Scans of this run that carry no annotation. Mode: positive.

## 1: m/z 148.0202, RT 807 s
# m/z  intensità
105.953  38
107.952  61
115.994  41
116.935  36
117.055  39
119.058  100
120.939  38
123.962  46
133.079  59
134.910  41
135.099  37
138.948  37

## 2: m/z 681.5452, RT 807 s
# m/z  intensità
93.065  16
163.145  33
171.116  18
172.106  20
258.230  16
386.914  15
495.422  22
524.479  31
525.490  15
525.541  19
542.489  100
543.491  35
544.489  16
560.228  22
563.188  17
576.774  17
581.066  16
586.723  23
603.692  22
615.073  19
637.254  19
649.443  16

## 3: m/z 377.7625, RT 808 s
# m/z  intensità
121.039  75
177.990  60
209.969  64
213.073  70
263.124  83
264.270  100
278.834  57
295.151  82
307.947  56
310.900  56
318.905  79
323.088  55
323.871  68
327.868  58
336.911  56
339.237  61
342.866  58
344.370  74
352.889  87
359.898  79
360.235  69
376.261  58

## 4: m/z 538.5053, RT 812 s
# m/z  intensità
169.051  40
396.124  47
399.158  41
404.492  51
429.208  41
433.479  38
442.491  39
442.974  50
447.332  36
451.502  54
451.972  40
464.893  35
466.849  41
474.903  35
489.468  47
498.483  100
502.816  35
502.892  40
504.959  47
507.490  41
507.981  40
516.497  42

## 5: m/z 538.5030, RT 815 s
# m/z  intensità
355.904  48
386.477  44
396.876  37
408.876  40
410.857  40
424.490  43
428.858  43
433.993  45
435.004  41
446.860  36
448.861  37
451.487  91
453.936  37
464.875  62
477.455  41
480.973  38
486.902  40
498.488  54
498.983  68
507.495  100
516.502  38
520.188  39

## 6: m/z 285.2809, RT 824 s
# m/z  intensità
131.002  31
149.037  49
152.953  48
153.056  43
168.969  52
172.101  42
180.916  38
182.933  49
192.086  59
210.240  44
216.940  100
218.937  29
222.904  49
227.882  40
234.958  46
234.978  54
236.950  39
237.845  44
252.958  32
253.968  40
258.940  57
263.909  53

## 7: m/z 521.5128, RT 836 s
# m/z  intensità
199.135  44
309.937  39
340.235  46
371.029  51
376.891  38
413.289  46
415.868  44
415.945  43
419.384  41
424.471  100
439.818  54
440.811  43
442.479  44
445.832  37
452.480  44
452.916  34
456.780  37
464.781  44
480.477  38
490.001  45
498.495  49
502.875  41

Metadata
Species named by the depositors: Bryozoan and Tunicates
Instrument: maXis
Study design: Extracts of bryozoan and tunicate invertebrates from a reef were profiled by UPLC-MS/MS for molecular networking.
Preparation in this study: Invertebrate extracts analysed by UPLC-MS/MS on a maXis instrument.
Material: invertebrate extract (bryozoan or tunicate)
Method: UPLC-MS/MS, maXis
Title: Moorea Reef Invertebrate Interactions UPLC MS/MS
Keywords: SILAC, Yeast
